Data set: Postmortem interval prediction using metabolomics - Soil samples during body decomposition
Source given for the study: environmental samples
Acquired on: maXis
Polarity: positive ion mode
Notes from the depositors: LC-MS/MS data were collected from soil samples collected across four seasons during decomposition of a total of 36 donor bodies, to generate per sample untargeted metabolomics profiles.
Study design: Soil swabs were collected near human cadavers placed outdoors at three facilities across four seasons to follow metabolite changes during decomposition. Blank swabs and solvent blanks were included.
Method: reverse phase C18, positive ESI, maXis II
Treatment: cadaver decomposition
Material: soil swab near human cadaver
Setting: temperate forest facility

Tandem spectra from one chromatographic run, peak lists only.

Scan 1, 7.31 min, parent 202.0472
87.0318(7) / 119.0859(8) / 165.1058(8) / 182.0343(6) / 182.0500(9) / 183.1418(8) / 202.0510(100)

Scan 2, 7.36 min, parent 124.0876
123.0878(8) / 124.0325(11) / 124.0860(100)

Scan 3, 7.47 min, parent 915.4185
179.0684(4) / 259.0353(5) / 315.0969(14) / 316.0938(2) / 443.1692(3) / 471.1751(3) / 499.2478(5) / 527.2389(3) / 545.2564(4) / 601.3095(100) / 602.3140(36) / 603.3248(8)

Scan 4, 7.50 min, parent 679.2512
337.1090(29) / 338.1125(10) / 365.1347(100) / 366.1398(23) / 637.4074(2) / 676.4532(2) / 677.4493(3)

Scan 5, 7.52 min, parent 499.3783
125.0604(13) / 135.1148(14) / 163.1427(16) / 193.1408(12) / 234.1883(13) / 243.2102(15) / 245.1929(13) / 256.2208(14) / 261.1024(16) / 295.2439(14) / 299.2305(19) / 325.2397(12) / 367.1180(13) / 383.0272(14) / 421.3645(16) / 439.2982(13) / 439.3633(24) / 440.3647(12) / 496.2419(20) / 497.3567(18) / 497.3881(17) / 499.3739(100)

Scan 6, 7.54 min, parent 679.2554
233.0764(2) / 277.1460(3) / 287.1828(2) / 337.1075(48) / 338.1017(11) / 365.1379(100) / 365.2350(2) / 366.0602(4) / 366.1385(30) / 367.1471(5) / 661.4278(2) / 676.4692(5) / 677.4248(3)

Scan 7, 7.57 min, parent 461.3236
82.0742(28) / 119.0781(35) / 177.1438(28) / 178.9550(28) / 227.1808(45) / 259.1570(28) / 284.9993(29) / 287.2198(49) / 291.2389(28) / 367.3450(28) / 380.2834(30) / 425.2357(31) / 425.3297(28) / 441.3761(70) / 443.3103(45) / 444.2827(28) / 444.3531(36) / 445.3318(71) / 445.3673(100) / 459.3430(60) / 459.3686(47) / 461.3212(88)

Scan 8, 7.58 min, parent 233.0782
232.0850(2) / 233.0131(10) / 233.0375(15) / 233.0758(100) / 233.2210(3)

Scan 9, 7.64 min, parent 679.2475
309.2551(4) / 337.1024(58) / 338.1089(12) / 339.1112(2) / 365.0165(3) / 365.1349(100) / 366.1381(21) / 367.1073(3) / 676.3946(2) / 677.4045(2)

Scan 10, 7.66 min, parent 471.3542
125.1175(7) / 163.1480(7) / 167.1239(7) / 175.1400(7) / 179.1730(7) / 203.1739(9) / 217.1563(8) / 261.1049(10) / 263.1105(7) / 287.1980(6) / 307.1958(7) / 341.2536(8) / 369.2346(6) / 411.3296(8) / 425.3400(17) / 435.3260(9) / 437.4185(6) / 453.3470(23) / 454.3437(13) / 455.3402(8) / 469.2822(11) / 471.3598(100)

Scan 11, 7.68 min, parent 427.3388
95.0844(7) / 99.0799(5) / 121.1002(5) / 135.1175(5) / 159.1099(6) / 170.1079(4) / 179.1502(4) / 187.1549(7) / 190.1659(4) / 191.1328(6) / 243.2120(4) / 257.1834(4) / 285.2393(4) / 300.2562(4) / 381.1566(4) / 384.3446(4) / 407.3516(8) / 409.3126(8) / 411.3575(6) / 425.3148(7) / 425.3443(5) / 427.3365(100)

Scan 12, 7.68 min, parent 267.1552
123.1120(20) / 128.0736(14) / 129.0852(17) / 144.9766(14) / 163.1481(12) / 191.1020(12) / 191.1639(11) / 193.0972(12) / 213.1748(9) / 235.1587(9) / 249.0960(8) / 250.1585(10) / 251.2293(8) / 265.2259(13) / 265.2569(8) / 267.1585(100)

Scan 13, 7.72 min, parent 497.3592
105.0697(6) / 159.1251(7) / 177.1293(10) / 177.1616(8) / 189.1574(6) / 201.1651(6) / 217.1578(8) / 219.1700(19) / 231.1745(16) / 245.1898(10) / 261.1205(7) / 285.2184(6) / 409.3423(17) / 419.3413(17) / 420.3276(10) / 437.3444(44) / 438.3128(11) / 438.3482(8) / 477.3516(6) / 495.3198(8) / 495.3527(14) / 497.3599(100)

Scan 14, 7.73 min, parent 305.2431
89.0121(17) / 207.1314(13) / 221.0976(13) / 299.2607(16) / 303.2298(17) / 305.2393(100)

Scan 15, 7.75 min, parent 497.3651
149.0970(9) / 161.1304(16) / 177.1271(20) / 178.1581(12) / 189.1716(19) / 203.1374(10) / 203.1825(9) / 231.2041(18) / 241.1491(14) / 277.2157(17) / 297.2236(10) / 337.0955(10) / 419.2710(13) / 419.3142(17) / 437.2888(11) / 437.3457(32) / 438.3320(11) / 438.3571(18) / 494.3243(9) / 495.3110(17) / 495.3643(9) / 497.3622(100)

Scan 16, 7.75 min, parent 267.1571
121.1060(8) / 135.1032(12) / 149.0996(8) / 237.2061(6) / 248.2247(11) / 252.1631(5) / 265.2493(8) / 267.1560(100)

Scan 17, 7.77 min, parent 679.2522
243.0976(3) / 251.1520(2) / 337.1048(43) / 338.1066(19) / 361.2739(2) / 365.0470(4) / 365.1349(100) / 366.0937(4) / 366.1381(24) / 451.3244(2) / 676.4390(2) / 676.4822(2) / 676.5219(3) / 676.5615(2) / 677.3647(3)

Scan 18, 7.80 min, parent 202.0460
169.1067(15) / 174.0560(18) / 202.0484(100)

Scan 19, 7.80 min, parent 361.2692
105.0345(10) / 149.0539(6) / 162.8335(3) / 163.0774(44) / 163.1752(3) / 164.0746(3) / 165.0937(5) / 195.0660(4) / 217.1985(3) / 247.2007(5) / 250.2050(3) / 275.2712(2) / 302.2254(4) / 305.2100(4) / 341.2932(4) / 342.2678(5) / 343.1483(4) / 343.3200(3) / 359.1927(3) / 359.2638(4) / 359.2983(4) / 361.2680(100)

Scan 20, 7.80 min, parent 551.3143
151.1386(5) / 197.0919(3) / 225.0685(4) / 239.1168(5) / 247.0495(4) / 247.1441(4) / 253.0845(5) / 267.1559(5) / 283.1852(4) / 286.2166(4) / 337.1051(4) / 393.3258(4) / 452.2630(4) / 477.2513(7) / 478.2522(8) / 495.2607(7) / 535.4143(3) / 549.2700(6) / 549.3071(8) / 549.3837(9) / 549.4076(5) / 551.3163(100)

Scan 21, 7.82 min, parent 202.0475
97.0639(13) / 167.0992(9) / 202.0477(100)

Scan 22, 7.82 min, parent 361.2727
105.0320(9) / 135.0251(9) / 143.0626(3) / 163.0726(46) / 164.0707(14) / 187.1570(8) / 192.1786(10) / 226.9501(6) / 264.2067(11) / 288.2495(4) / 342.3101(9) / 343.1658(15) / 359.2913(4) / 359.3423(8) / 361.2754(100)

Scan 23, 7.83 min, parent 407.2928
95.0874(14) / 109.1050(17) / 139.0735(14) / 175.0922(15) / 184.1133(12) / 213.0145(16) / 219.1636(13) / 248.1207(13) / 257.1832(12) / 263.1330(12) / 275.2016(21) / 303.1928(14) / 303.2476(12) / 319.2035(17) / 331.2497(11) / 337.0921(12) / 345.2801(12) / 351.2824(12) / 373.2716(13) / 387.3120(15) / 405.2870(26) / 407.2872(100)

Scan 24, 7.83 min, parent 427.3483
95.0886(56) / 121.1086(25) / 151.1526(31) / 162.0647(27) / 163.1143(25) / 169.0996(37) / 191.0783(27) / 197.1334(29) / 199.1485(25) / 221.1557(27) / 229.1915(35) / 235.1596(24) / 275.2377(30) / 275.2848(26) / 287.2393(39) / 383.3300(45) / 408.3559(34) / 408.3803(42) / 409.3535(37) / 425.3167(100) / 425.3471(84) / 425.3772(38)

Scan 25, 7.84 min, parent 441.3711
97.0683(42) / 133.0882(37) / 133.1030(31) / 136.1182(32) / 163.1429(41) / 187.1429(96) / 199.1481(33) / 201.1549(52) / 203.1784(99) / 217.1204(32) / 219.1759(38) / 229.1973(35) / 263.1962(31) / 283.2434(34) / 299.2042(32) / 366.2539(33) / 403.3305(32) / 412.3272(46) / 423.3356(95) / 423.3698(32) / 425.3770(42) / 439.3530(100)

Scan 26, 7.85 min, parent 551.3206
219.0955(6) / 237.1460(6) / 239.1202(6) / 249.1808(9) / 268.2945(7) / 304.1557(7) / 321.1691(7) / 321.2597(7) / 338.0997(17) / 375.1796(6) / 473.4040(6) / 477.2300(6) / 507.3314(9) / 508.3227(6) / 533.2778(9) / 548.3351(13) / 548.4196(7) / 549.2960(9) / 549.3530(13) / 549.3898(11) / 549.4392(7) / 551.3174(100)

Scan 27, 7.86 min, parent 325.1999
97.0146(72) / 97.1017(60) / 98.9854(88) / 114.0908(82) / 129.0930(67) / 137.1350(74) / 143.1117(59) / 151.0613(51) / 163.0391(61) / 167.1829(83) / 185.1530(59) / 188.1145(52) / 199.1759(48) / 204.1768(57) / 205.0977(81) / 265.2564(100) / 269.1887(64) / 283.2438(49) / 283.2618(45) / 308.8514(48) / 323.2447(54) / 323.3375(47)

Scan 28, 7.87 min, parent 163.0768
105.0361(95) / 163.0741(100)

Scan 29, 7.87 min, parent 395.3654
107.0836(8) / 121.0783(8) / 149.1237(11) / 160.1275(7) / 161.1439(10) / 163.1454(12) / 203.1864(8) / 213.1604(12) / 219.1955(8) / 229.1037(9) / 229.1991(8) / 251.1759(9) / 255.2175(14) / 297.2598(10) / 312.2769(11) / 321.2909(10) / 330.3127(7) / 341.3350(11) / 375.2981(8) / 378.3478(8) / 393.3110(9) / 395.3628(100)

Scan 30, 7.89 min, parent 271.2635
89.0620(14) / 95.0696(11) / 103.0777(8) / 131.0945(13) / 172.0886(10) / 181.0778(7) / 215.1757(7) / 215.2011(10) / 271.2651(100)

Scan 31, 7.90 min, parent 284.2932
82.9481(9) / 108.0886(9) / 129.0753(5) / 167.1300(6) / 172.1212(7) / 179.1666(5) / 181.1425(3) / 227.2075(4) / 247.2482(7) / 248.1419(6) / 248.2557(3) / 258.0410(8) / 265.1345(5) / 268.2023(5) / 284.2937(100)

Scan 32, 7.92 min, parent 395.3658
81.0572(17) / 173.1285(14) / 187.1524(15) / 188.1275(18) / 189.1578(18) / 199.1510(14) / 201.1532(18) / 202.1322(16) / 217.1889(22) / 229.1964(25) / 233.2228(19) / 237.2161(14) / 251.1756(15) / 270.1511(18) / 290.2248(17) / 297.2314(25) / 309.1283(18) / 378.3246(19) / 393.2751(15) / 393.3334(38) / 393.3748(18) / 395.3654(100)

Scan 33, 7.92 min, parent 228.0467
181.1819(12) / 209.1448(25) / 211.0882(4) / 228.0459(100)

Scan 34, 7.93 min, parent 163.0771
104.9862(95) / 105.0242(73) / 106.0332(100)

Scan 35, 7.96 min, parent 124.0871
123.0713(10) / 124.0559(17) / 124.0857(100) / 124.1585(3)

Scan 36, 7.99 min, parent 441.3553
95.0828(14) / 109.1006(12) / 122.1092(9) / 151.1451(9) / 177.1382(7) / 177.1612(10) / 187.1597(7) / 189.0916(8) / 203.1763(11) / 211.1658(8) / 216.1696(9) / 231.1583(10) / 253.1575(8) / 268.2161(8) / 285.2143(11) / 359.2479(10) / 423.3256(16) / 425.2659(11) / 425.3559(28) / 439.2376(11) / 439.3579(18) / 441.3592(100)

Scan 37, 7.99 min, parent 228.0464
93.9712(11) / 127.1117(12) / 135.1161(17) / 149.0529(21) / 211.0994(13) / 212.1106(14) / 228.0482(100)

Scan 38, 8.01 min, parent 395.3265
95.0448(11) / 105.0759(9) / 109.1048(11) / 110.0921(11) / 113.1368(9) / 126.1410(10) / 153.1623(9) / 175.1423(9) / 183.1139(12) / 215.1770(9) / 229.1144(12) / 251.1819(20) / 269.1926(9) / 270.1623(12) / 293.2188(9) / 299.2463(9) / 311.2342(9) / 375.2950(11) / 377.3105(10) / 377.3347(15) / 393.3369(10) / 395.3289(100)

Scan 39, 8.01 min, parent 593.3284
113.0627(5) / 171.1086(5) / 189.1652(6) / 251.1409(6) / 283.1415(5) / 291.1367(6) / 311.2151(6) / 314.2546(5) / 337.0804(6) / 349.2373(5) / 463.1717(9) / 499.2781(5) / 537.2515(16) / 551.3785(8) / 573.2418(5) / 577.4343(5) / 590.3922(9) / 591.1824(6) / 591.3734(11) / 591.4170(19) / 591.4969(6) / 593.3281(100)

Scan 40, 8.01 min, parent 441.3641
97.0960(32) / 123.1028(33) / 149.1349(40) / 161.1225(31) / 177.1706(25) / 191.1607(29) / 205.1606(25) / 235.1572(33) / 237.0130(30) / 247.1799(34) / 253.2411(27) / 277.1765(25) / 313.2670(31) / 402.1865(29) / 421.3300(31) / 422.3961(28) / 423.3499(27) / 423.3953(26) / 424.3282(26) / 425.3468(52) / 439.2766(70) / 439.3475(100)

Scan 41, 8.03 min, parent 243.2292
84.0457(2) / 97.1068(9) / 110.0341(11) / 125.1034(10) / 131.0974(7) / 243.2305(100)

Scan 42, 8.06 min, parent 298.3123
97.0651(47) / 102.0946(58) / 116.1045(100) / 144.1912(25) / 145.0990(85) / 155.1277(74) / 159.0995(35) / 169.1207(86) / 191.1564(62) / 199.1823(61) / 239.2475(81) / 240.0787(57) / 241.2177(67) / 253.1911(60) / 257.2452(53) / 279.2396(61) / 279.2734(50) / 280.2622(50)

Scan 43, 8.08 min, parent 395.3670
81.0773(22) / 95.0748(29) / 123.1137(26) / 133.0947(26) / 145.0759(21) / 148.1211(23) / 151.1497(25) / 155.1066(25) / 159.1209(28) / 189.1642(37) / 190.1537(23) / 209.1391(26) / 253.1539(32) / 253.1830(27) / 254.2097(28) / 255.2088(52) / 295.1644(27) / 361.2717(22) / 393.2532(23) / 393.3088(31) / 393.3329(39) / 395.3728(100)

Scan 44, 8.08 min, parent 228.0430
127.1001(31) / 131.0848(100) / 181.1203(52) / 181.1959(17) / 195.1587(43) / 209.1369(47)

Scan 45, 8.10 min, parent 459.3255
122.9936(3) / 159.1091(4) / 165.0855(4) / 184.1503(3) / 203.1461(5) / 204.1820(3) / 207.1425(4) / 215.1726(3) / 217.2000(3) / 223.1561(3) / 230.2061(3) / 243.2126(5) / 244.2192(3) / 246.2374(3) / 255.2121(3) / 411.3584(5) / 424.3504(4) / 439.3564(11) / 440.3530(9) / 457.3163(14) / 457.3748(13) / 459.3218(100)

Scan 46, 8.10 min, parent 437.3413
81.0689(7) / 109.0411(5) / 109.1016(5) / 135.0855(7) / 135.1111(5) / 157.0814(6) / 167.1182(6) / 174.1281(6) / 200.1615(7) / 201.1506(5) / 213.1195(5) / 215.1399(5) / 223.1110(5) / 225.1120(7) / 231.1331(6) / 233.2134(5) / 235.0594(5) / 258.2441(7) / 321.2424(5) / 404.3832(7) / 435.3282(8) / 437.3461(100)

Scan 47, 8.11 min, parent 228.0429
128.1069(18) / 129.0859(21) / 130.0607(17) / 133.1032(24) / 191.1073(15) / 212.1318(21) / 228.0454(100)

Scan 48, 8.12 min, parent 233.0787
151.1525(4) / 163.0755(4) / 233.0766(100)

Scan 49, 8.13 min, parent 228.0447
149.0598(11) / 193.1595(15) / 195.1739(18) / 209.1127(14) / 228.0432(100)

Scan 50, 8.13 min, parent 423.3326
107.0804(48) / 169.0590(46) / 180.9880(93) / 193.1980(43) / 203.1843(70) / 207.1741(43) / 215.1859(74) / 217.1962(81) / 229.2051(46) / 231.2133(71) / 241.2110(42) / 255.2080(48) / 297.2550(58) / 311.2570(52) / 361.3219(48) / 367.1792(55) / 406.3103(43) / 407.3771(100) / 421.2298(49) / 421.2704(71) / 421.3333(82) / 421.3622(93)

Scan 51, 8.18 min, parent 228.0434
99.0392(17) / 120.9734(14) / 149.0562(12) / 166.1036(9) / 177.9462(14) / 191.1787(11) / 210.1932(15) / 211.0358(17) / 228.0446(100)

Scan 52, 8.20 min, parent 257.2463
198.0698(9) / 203.0692(6) / 257.2479(100)

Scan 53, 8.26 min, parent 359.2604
87.0394(6) / 105.0300(9) / 161.0952(10) / 163.0735(42) / 164.0110(6) / 164.0710(18) / 170.1136(9) / 210.1449(7) / 214.1160(9) / 221.1114(6) / 221.1431(12) / 235.1556(6) / 235.1861(7) / 243.1278(8) / 257.1999(7) / 273.1603(6) / 297.1987(7) / 301.2159(6) / 341.2449(19) / 344.1530(6) / 357.2747(7) / 359.2615(100)

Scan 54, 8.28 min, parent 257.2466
103.0621(14) / 163.0517(8) / 163.0809(8) / 221.1142(9) / 257.2499(100)

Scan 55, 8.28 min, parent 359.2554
105.0364(9) / 125.1259(11) / 137.1332(15) / 143.0877(8) / 163.0738(100) / 164.0812(9) / 172.1037(11) / 179.1326(8) / 180.1296(14) / 196.0553(9) / 196.0902(12) / 221.1503(10) / 235.1733(11) / 274.2554(7) / 301.1868(11) / 340.3023(13) / 341.1702(9) / 341.2163(7) / 341.2435(10) / 341.2697(10) / 342.3078(11) / 359.2563(27)

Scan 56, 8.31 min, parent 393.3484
81.0719(78) / 83.0746(29) / 95.0739(37) / 109.1050(30) / 115.1147(34) / 133.0674(31) / 162.1368(28) / 169.0854(30) / 197.1351(42) / 213.1508(40) / 227.1479(48) / 227.1961(34) / 243.1719(30) / 253.2029(30) / 269.2254(43) / 301.2409(31) / 309.2617(28) / 338.3474(37) / 375.3467(38) / 377.3006(37) / 377.3302(100) / 391.3066(72)

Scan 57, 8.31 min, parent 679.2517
141.0824(5) / 163.1128(5) / 206.1540(5) / 233.1805(5) / 239.1526(6) / 249.0022(5) / 260.9633(5) / 321.1962(5) / 327.1040(5) / 337.1032(42) / 338.0617(10) / 338.1080(8) / 365.1299(100) / 366.1398(30) / 367.1476(5) / 368.2012(6) / 437.2914(5) / 465.2953(6) / 536.5196(6) / 677.4230(9) / 677.4622(7) / 677.5082(5)

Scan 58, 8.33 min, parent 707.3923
87.0497(4) / 99.0809(5) / 115.0752(3) / 117.0810(7) / 169.0867(4) / 175.1204(8) / 217.1736(3) / 233.1728(8) / 279.1597(4) / 291.2276(5) / 365.1367(26) / 382.3519(3) / 425.2075(4) / 505.2648(6) / 577.2629(8) / 613.3538(3) / 651.3199(7) / 651.3561(7) / 652.3091(3) / 705.3928(8) / 705.4852(7) / 707.4013(100)

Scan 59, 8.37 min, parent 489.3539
101.0635(12) / 105.0336(24) / 107.0814(14) / 143.1158(15) / 153.1273(16) / 214.1596(16) / 219.1455(16) / 233.1106(38) / 234.1195(16) / 242.1621(16) / 263.1288(12) / 378.4019(13) / 433.3647(18) / 434.3416(13) / 443.3681(16) / 469.2905(15) / 469.3807(16) / 473.3512(16) / 473.3913(13) / 487.3211(31) / 487.3622(28) / 489.3483(100)

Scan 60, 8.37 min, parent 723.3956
117.0844(4) / 231.1731(4) / 234.1575(5) / 249.1779(5) / 253.0654(6) / 274.2438(7) / 293.2080(4) / 313.1730(4) / 331.2372(4) / 336.9957(5) / 337.1043(100) / 338.0800(7) / 338.1165(7) / 386.1528(5) / 413.2477(6) / 413.2701(7) / 499.1059(4) / 593.2487(5) / 708.4501(5) / 721.4203(7) / 721.5107(6) / 723.3878(71)

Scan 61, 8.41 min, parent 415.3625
107.0888(12) / 159.1163(29) / 161.1315(15) / 173.1209(9) / 175.1432(9) / 177.1264(27) / 185.1321(12) / 187.1203(8) / 187.1433(8) / 191.1425(8) / 199.1338(8) / 215.1721(10) / 233.2305(7) / 269.2292(10) / 301.1421(11) / 395.3652(57) / 396.3767(11) / 397.3170(7) / 413.2189(33) / 413.2681(100) / 413.3745(97) / 415.3582(25)

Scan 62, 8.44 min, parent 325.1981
77.8908(3) / 111.1124(5) / 125.0970(4) / 158.1105(2) / 167.1474(3) / 209.1497(4) / 221.8374(4) / 265.2601(6) / 285.2721(7) / 307.2740(4) / 309.2963(5) / 325.2002(100)

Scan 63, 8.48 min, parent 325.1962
98.9847(7) / 179.0804(5) / 205.1201(2) / 211.9957(2) / 292.0930(6) / 305.3166(6) / 323.3185(8) / 325.1948(100)
